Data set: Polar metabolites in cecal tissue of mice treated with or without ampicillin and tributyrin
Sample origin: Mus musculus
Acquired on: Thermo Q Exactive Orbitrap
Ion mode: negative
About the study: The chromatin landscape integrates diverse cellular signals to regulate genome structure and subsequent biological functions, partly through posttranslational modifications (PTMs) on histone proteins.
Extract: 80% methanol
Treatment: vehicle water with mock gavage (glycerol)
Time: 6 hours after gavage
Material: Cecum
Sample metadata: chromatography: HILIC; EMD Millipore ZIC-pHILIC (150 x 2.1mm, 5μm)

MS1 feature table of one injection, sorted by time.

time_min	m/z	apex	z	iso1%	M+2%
11.28	140.083	5.5e4	-	-	-
11.31	243.124	1.2e5	1	14	-
11.32	565.176	5.0e4	1	22	-
11.35	161.045	5.4e5	1	8	-
11.35	196.073	8.6e4	-	-	-
11.35	135.031	5.4e4	-	-	-
11.38	225.007	1.2e5	-	-	-
11.38	59.014	1.1e5	-	-	-
11.38	140.986	9.2e4	-	-	-
11.41	73.019	1.0e5	-	-	-
11.44	217.083	9.2e4	-	-	-
11.44	173.082	5.3e4	-	-	-
11.47	357.089	4.8e4	-	-	-
11.51	302.052	2.9e5	1	11	-
11.51	320.062	2.2e5	-	-	-
11.51	111.009	1.9e5	-	-	-
11.51	196.023	1.1e5	-	-	-
11.51	349.125	8.6e4	-	-	-
11.54	134.049	2.4e5	-	-	-
11.54	319.078	6.8e4	-	-	-
11.57	155.010	4.8e5	1	6	-
11.57	59.014	1.4e5	-	-	-
11.57	204.124	5.5e4	-	-	-
11.57	144.067	5.5e4	-	-	-
11.60	100.004	8.0e4	-	-	-
11.60	131.010	7.5e4	-	-	-
11.60	139.051	5.6e4	-	-	-
11.64	202.072	2.8e5	1	8	-
11.64	175.025	2.0e5	-	-	-
11.64	128.960	1.3e5	-	-	-
11.67	159.077	4.7e5	1	6	-
11.67	187.072	2.0e5	-	-	-
11.67	126.031	1.9e5	-	-	-
11.67	187.109	6.9e4	-	-	-
11.67	160.061	6.7e4	-	-	-
11.67	686.143	5.1e4	1	27	9
11.70	112.988	1.3e5	-	-	-
11.70	114.936	8.7e4	-	-	-
11.70	117.056	5.0e4	-	-	-
11.73	133.051	1.8e5	-	-	-
11.73	201.113	1.7e5	-	-	-
11.73	59.014	1.2e5	-	-	-
11.73	127.015	1.2e5	-	-	-
11.73	142.051	1.0e5	-	-	-
11.73	114.020	8.9e4	-	-	-
11.73	74.025	8.4e4	-	-	-
11.73	142.026	5.9e4	-	-	-
11.76	174.956	3.7e5	-	-	-
11.76	177.040	3.3e5	-	-	-
11.76	116.035	2.7e5	-	-	-
11.76	206.046	2.2e5	-	-	-
11.76	130.984	1.7e5	1	13	18
11.76	159.979	1.7e5	1	13	-
11.76	144.030	1.6e5	-	-	-
11.76	114.989	1.2e5	-	-	-
11.76	123.902	9.5e4	-	-	-
11.76	146.961	8.2e4	-	-	-
11.76	272.959	7.7e4	1	26	-
11.76	172.098	6.0e4	-	-	-
11.76	89.052	4.8e4	-	-	-
11.80	227.067	2.5e5	1	11	11
11.80	139.007	2.3e5	1	14	-
11.80	254.015	1.6e5	-	-	-
11.80	226.966	1.5e5	1	13	16
11.80	126.020	1.4e5	-	-	-
11.80	73.020	1.2e5	-	-	-
11.80	114.031	1.1e5	-	-	-
11.80	97.004	1.0e5	-	-	-
11.80	207.994	9.9e4	2	20	-
11.80	182.013	5.6e4	-	-	-
11.83	273.073	1.8e5	1	16	-
11.83	98.025	1.7e5	-	-	-
11.83	195.044	1.5e5	-	-	-
11.83	112.023	1.1e5	-	-	-
11.83	135.031	9.9e4	-	-	-
11.83	196.028	7.0e4	-	-	-
11.83	236.005	6.4e4	-	-	-
11.86	119.035	4.3e5	1	5	-
11.86	225.024	8.4e4	-	-	-
11.86	163.061	7.4e4	-	-	-
11.89	186.113	8.3e4	-	-	-
11.92	162.056	5.1e5	-	-	-
11.96	165.034	3.6e5	1	5	-
11.96	102.020	3.0e5	-	-	-
11.96	59.014	1.0e5	-	-	-
11.96	317.018	8.5e4	-	-	-
11.96	160.040	8.2e4	-	-	-
11.96	245.139	8.1e4	-	-	-
11.96	79.957	6.2e4	-	-	-
11.99	114.936	8.2e4	-	-	-
11.99	142.992	4.8e4	-	-	-
12.02	159.030	1.6e5	-	-	-
12.02	211.028	1.2e5	-	-	-
12.02	167.035	9.9e4	-	-	-
12.02	171.066	6.9e4	-	-	-
12.05	135.031	6.0e4	-	-	-
12.09	106.041	5.5e5	1	5	-
12.09	122.976	2.7e5	-	-	-
12.09	111.009	1.8e5	-	-	-
12.09	107.036	1.4e5	-	-	-
12.09	199.072	4.8e4	-	-	-
12.12	190.094	1.8e5	-	-	-
12.12	248.054	1.3e5	-	-	-
12.15	170.997	7.1e4	-	-	-
12.18	185.022	5.0e4	-	-	-
12.18	294.993	4.8e4	-	-	-
12.22	111.009	1.9e5	-	-	-
12.22	128.960	1.2e5	-	-	-
12.22	231.124	6.9e4	-	-	-
12.25	73.020	7.9e4	-	-	-
12.28	181.072	4.6e5	1	7	-
12.28	137.036	2.5e5	-	-	-
12.28	114.936	6.9e4	-	-	-
12.32	137.061	7.8e4	-	-	-
12.32	319.082	7.3e4	-	-	-
12.32	174.077	6.0e4	-	-	-
12.32	153.019	4.8e4	-	-	-
12.35	226.996	5.0e4	-	-	-
12.38	111.009	1.7e5	-	-	-
12.38	126.031	1.7e5	-	-	-
12.38	114.936	6.9e4	-	-	-
12.38	305.070	5.0e4	-	-	-
12.38	437.074	5.0e4	1	14	-
12.39	455.085	1.7e5	1	17	4
12.41	59.014	1.4e5	-	-	-
12.41	130.984	1.2e5	-	-	-
12.41	419.064	7.6e4	-	-	-
12.41	155.046	5.4e4	-	-	-
12.45	182.046	5.3e5	1	10	-
12.45	173.093	2.0e5	1	7	-
12.45	128.960	1.5e5	-	-	-
12.45	73.020	8.8e4	-	-	-
12.45	836.151	9.8e4	1	31	11
12.48	214.083	9.1e4	-	-	-
12.48	171.077	7.4e4	-	-	-
12.51	145.062	1.1e5	-	-	-
12.51	173.057	8.3e4	-	-	-
12.51	170.057	5.3e4	-	-	-
12.61	111.009	1.8e5	-	-	-
12.64	197.012	3.7e5	1	5	4
12.64	217.108	3.5e5	1	11	-
12.64	168.034	1.2e5	-	-	-
12.67	73.021	8.1e4	-	-	-
12.67	220.983	7.3e4	-	-	-
12.67	89.941	5.6e4	-	-	-
12.71	107.036	1.8e5	-	-	-
12.71	116.035	1.7e5	-	-	-
12.71	110.036	7.9e4	-	-	-
12.71	145.052	7.1e4	-	-	-
12.71	132.057	6.5e4	-	-	-
12.71	66.010	6.5e4	-	-	-
12.71	92.026	5.3e4	-	-	-
12.74	59.014	1.5e5	-	-	-
12.75	638.162	1.7e5	1	26	8
12.81	442.127	5.8e4	1	18	-
12.87	227.023	2.3e5	-	-	-
12.87	132.030	1.2e5	-	-	-
12.87	247.118	5.3e4	-	-	-
12.88	466.204	5.5e4	1	22	6
12.90	420.145	2.5e5	1	18	-
12.90	59.014	1.4e5	-	-	-
12.90	274.177	1.3e5	-	-	-
12.90	205.083	6.1e4	-	-	-
12.91	448.194	6.3e4	1	18	-
12.91	627.194	5.7e4	1	18	-
12.91	677.248	5.2e4	1	32	-
12.93	239.077	1.2e5	1	12	-
12.94	640.218	9.9e4	1	28	14
12.96	383.114	4.8e5	1	15	8
12.96	149.045	2.5e5	-	-	-
12.96	302.056	6.4e4	-	-	-
12.97	816.307	2.2e5	1	29	8
12.97	832.302	6.0e4	1	31	9
12.99	175.072	5.6e5	1	7	-
12.99	119.035	1.8e5	-	-	-
12.99	164.039	1.6e5	-	-	-
12.99	155.002	7.1e4	-	-	-
12.99	257.103	6.8e4	-	-	-
13.02	171.006	4.0e5	1	4	-
13.02	177.040	2.3e5	-	-	-
13.02	73.020	1.6e5	-	-	-
13.02	145.062	1.1e5	-	-	-
13.02	162.041	7.5e4	-	-	-
13.02	256.095	6.5e4	-	-	-
13.02	133.051	5.2e4	-	-	-
13.03	455.098	5.3e4	1	20	4
13.05	78.959	1.7e5	-	-	-
13.05	226.048	1.2e5	-	-	-
13.05	230.020	1.2e5	-	-	-
13.05	73.029	1.2e5	-	-	-
13.05	318.096	1.0e5	-	-	-
13.05	175.061	7.1e4	-	-	-
13.05	197.022	6.6e4	-	-	-
13.05	254.034	4.9e4	-	-	-
13.06	644.268	4.1e5	1	24	5
13.06	690.274	5.4e4	1	26	6
13.09	251.077	1.2e5	-	-	-
13.09	245.043	1.1e5	-	-	-
13.09	88.067	6.4e4	-	-	-
13.09	189.040	5.9e4	-	-	-
13.09	328.097	4.8e4	-	-	-
13.09	775.338	2.3e5	1	29	7
13.12	213.007	1.1e5	-	-	-
13.12	237.061	1.1e5	-	-	-
13.12	209.067	1.1e5	-	-	-
13.12	182.013	6.6e4	-	-	-
13.12	259.057	6.5e4	-	-	-
13.12	784.150	3.5e5	1	31	9
13.15	125.018	2.0e5	-	-	-
13.15	97.028	5.9e4	-	-	-
13.15	212.023	5.5e4	-	-	-
13.15	649.304	1.8e5	1	24	6
13.15	518.234	7.7e4	1	17	-
13.18	131.059	1.7e5	-	-	-
13.18	228.081	8.7e4	-	-	-
13.18	203.104	5.8e4	-	-	-
13.18	98.007	5.3e4	-	-	-
13.18	780.374	7.1e4	1	29	7
13.21	112.052	5.7e5	1	5	-
13.21	190.072	1.9e5	-	-	-
13.21	261.131	1.4e5	-	-	-
13.21	290.088	9.5e4	-	-	-
13.21	304.078	5.5e4	-	-	-
13.24	139.985	5.1e5	-	-	-
13.24	73.021	2.2e5	-	-	-
13.24	107.036	2.1e5	-	-	-
13.24	59.014	1.9e5	-	-	-
13.24	113.024	1.1e5	-	-	-
13.24	145.052	9.4e4	-	-	-
13.24	110.036	8.7e4	-	-	-
13.24	132.057	7.8e4	-	-	-
13.24	200.056	7.8e4	-	-	-
13.24	244.094	7.4e4	-	-	-
13.24	92.026	7.1e4	-	-	-
13.24	136.052	6.4e4	-	-	-
13.25	654.341	1.2e5	1	26	5
13.25	785.410	8.2e4	1	33	9
13.25	523.271	6.2e4	1	20	-
13.25	513.205	5.7e4	1	21	6
13.27	132.030	2.9e5	-	-	-
13.27	114.020	8.0e4	-	-	-
13.27	348.087	7.4e4	-	-	-
13.27	300.039	7.2e4	-	-	-
13.27	252.066	6.0e4	-	-	-
13.27	199.028	5.0e4	-	-	-
13.28	586.096	2.7e5	1	22	6
13.30	131.035	5.0e5	-	-	-
13.30	283.113	2.7e5	-	-	-
13.30	170.997	9.7e4	-	-	-
13.30	60.009	6.8e4	-	-	-
13.30	86.025	6.1e4	-	-	-
13.31	472.179	5.3e4	1	20	-
13.34	198.050	2.0e5	-	-	-
13.34	167.013	1.4e5	-	-	-
13.34	137.987	7.9e4	-	-	-
13.34	299.087	7.4e4	-	-	-
13.34	130.014	7.0e4	-	-	-
13.34	188.093	5.7e4	-	-	-
13.37	206.031	2.1e5	-	-	-
13.37	88.004	1.8e5	-	-	-
13.37	283.068	1.7e5	-	-	-
13.37	143.035	1.2e5	-	-	-
13.37	216.088	8.7e4	-	-	-
13.37	159.041	5.2e4	-	-	-
13.40	287.052	3.4e5	1	14	-
13.40	111.009	3.4e5	-	-	-
13.40	310.078	1.7e5	1	8	-
13.40	200.068	1.6e5	-	-	-
13.40	292.067	1.4e5	-	-	-
13.40	133.014	1.4e5	-	-	-
13.40	94.030	8.7e4	-	-	-
13.40	94.981	7.7e4	-	-	-
13.40	193.035	7.6e4	-	-	-
13.40	127.999	7.1e4	-	-	-
13.41	471.116	7.9e4	1	17	4
13.43	74.025	5.6e5	-	-	-
13.43	72.009	3.5e5	-	-	-
13.43	123.902	9.9e4	-	-	-
13.43	271.102	7.8e4	-	-	-
13.43	245.114	7.0e4	-	-	-
13.44	665.173	9.7e4	1	27	-
13.46	217.046	5.5e5	1	7	-
13.46	123.061	5.4e5	-	-	-
13.46	59.014	3.4e5	-	-	-
13.46	254.015	1.6e5	-	-	-
13.46	186.038	1.2e5	-	-	-
13.46	253.093	6.6e4	-	-	-
13.46	247.130	6.5e4	-	-	-
13.46	184.061	6.1e4	-	-	-
13.46	355.052	5.4e4	-	-	-
13.46	236.005	5.2e4	-	-	-
13.47	469.101	5.9e4	-	-	-
13.50	122.072	1.5e5	-	-	-
13.50	166.062	1.4e5	-	-	-
13.50	140.072	8.4e4	-	-	-
13.50	307.086	6.0e4	-	-	-
13.53	262.074	8.1e4	-	-	-
13.53	254.933	6.5e4	-	-	-
13.56	191.056	2.3e5	-	-	-
13.56	181.029	1.5e5	-	-	-
13.56	61.996	9.9e4	-	-	-
13.56	252.935	5.9e4	-	-	-
13.56	271.960	5.7e4	-	-	-
13.59	140.919	3.0e5	-	-	-
13.59	142.917	2.9e5	-	-	-
13.59	163.073	2.4e5	-	-	-
13.59	107.036	1.8e5	-	-	-
13.59	243.124	1.5e5	1	15	-
13.59	203.092	1.5e5	-	-	-
13.59	132.057	8.4e4	-	-	-
13.59	211.001	7.6e4	-	-	-
13.59	148.052	4.8e4	-	-	-
13.62	154.018	3.0e5	-	-	-
13.62	307.048	5.4e4	-	-	-
13.66	278.056	2.3e5	-	-	-
13.66	149.045	1.9e5	-	-	-
13.66	327.057	1.3e5	-	-	-
13.66	214.956	8.1e4	-	-	-
13.66	216.954	6.9e4	-	-	-
13.66	331.053	6.5e4	-	-	-
13.66	271.949	5.1e4	-	-	-
13.69	303.058	3.4e5	-	-	-
13.69	102.957	7.4e4	-	-	-
13.69	413.071	7.1e4	-	-	-
13.69	193.072	5.5e4	-	-	-
13.69	808.120	8.9e4	1	28	9
13.72	111.009	4.5e5	-	-	-
13.72	73.021	2.0e5	-	-	-
13.72	55.019	5.8e4	-	-	-
13.75	173.082	3.2e5	-	-	-
13.75	94.925	2.7e5	-	-	-
13.75	108.013	1.5e5	-	-	-
13.75	255.087	1.1e5	-	-	-
13.75	144.030	7.1e4	-	-	-
13.75	148.950	5.2e4	-	-	-
13.75	110.976	5.0e4	-	-	-
13.78	174.041	3.7e5	1	7	-
13.78	92.928	3.6e5	-	-	-
13.78	246.947	2.8e5	-	-	-
13.78	170.833	2.6e5	-	-	-
13.78	248.945	2.4e5	-	-	-
13.78	244.046	2.1e5	-	-	-
13.78	189.004	1.9e5	-	-	-
13.78	347.103	1.6e5	-	-	-
13.78	239.004	1.5e5	-	-	-
13.78	172.830	1.4e5	-	-	-
13.78	108.902	1.0e5	-	-	-
13.78	267.072	1.0e5	-	-	-
13.78	224.980	8.9e4	-	-	-
13.78	110.899	8.5e4	-	-	-
13.78	124.015	7.3e4	-	-	-
13.78	100.012	5.8e4	-	-	-
13.78	96.922	5.8e4	-	-	-
13.78	244.023	4.9e4	-	-	-
13.79	494.128	5.1e4	1	18	9
13.82	226.012	5.5e5	-	-	-
13.82	165.040	4.6e5	1	6	-
13.82	168.018	4.0e5	1	8	-
13.82	359.048	3.7e5	1	11	-
13.82	209.030	3.4e5	-	-	-
13.82	107.036	2.9e5	-	-	-
13.82	208.935	2.8e5	-	-	-
13.82	112.988	2.5e5	-	-	-
13.82	326.099	2.0e5	-	-	-
13.82	160.842	1.9e5	-	-	-
13.82	72.993	1.9e5	-	-	-
13.82	168.836	1.7e5	-	-	-
13.82	181.966	1.6e5	-	-	-
13.82	377.085	1.5e5	-	-	-
13.82	160.062	1.3e5	-	-	-
13.82	262.093	1.2e5	-	-	-
13.82	210.932	1.2e5	-	-	-
13.82	377.059	1.2e5	-	-	-
13.82	145.052	1.0e5	-	-	-
13.82	132.057	1.0e5	-	-	-
13.82	209.989	8.2e4	-	-	-
13.82	79.957	7.3e4	-	-	-
13.82	231.517	6.9e4	-	-	-
13.82	379.082	6.2e4	-	-	-
13.82	221.067	6.1e4	-	-	-
13.82	88.988	5.8e4	-	-	-
13.82	228.051	5.7e4	-	-	-
13.82	230.067	5.5e4	-	-	-
13.82	236.077	5.5e4	-	-	-
13.82	245.007	5.1e4	-	-	-
13.82	135.895	4.9e4	-	-	-
13.82	509.138	4.8e4	1	17	10
13.85	85.030	5.7e5	-	-	-
13.85	142.999	5.1e5	-	-	-
13.85	80.975	4.3e5	-	-	-
13.85	320.092	3.1e5	1	15	-
13.85	161.009	2.4e5	-	-	-
13.85	83.014	2.1e5	-	-	-
13.85	228.009	2.0e5	-	-	-
13.85	202.998	8.7e4	-	-	-
13.85	286.978	6.3e4	-	-	-
13.85	183.963	5.1e4	-	-	-
13.88	228.000	5.3e5	-	-	-
13.88	57.034	4.4e5	-	-	-
13.88	125.001	2.4e5	-	-	-
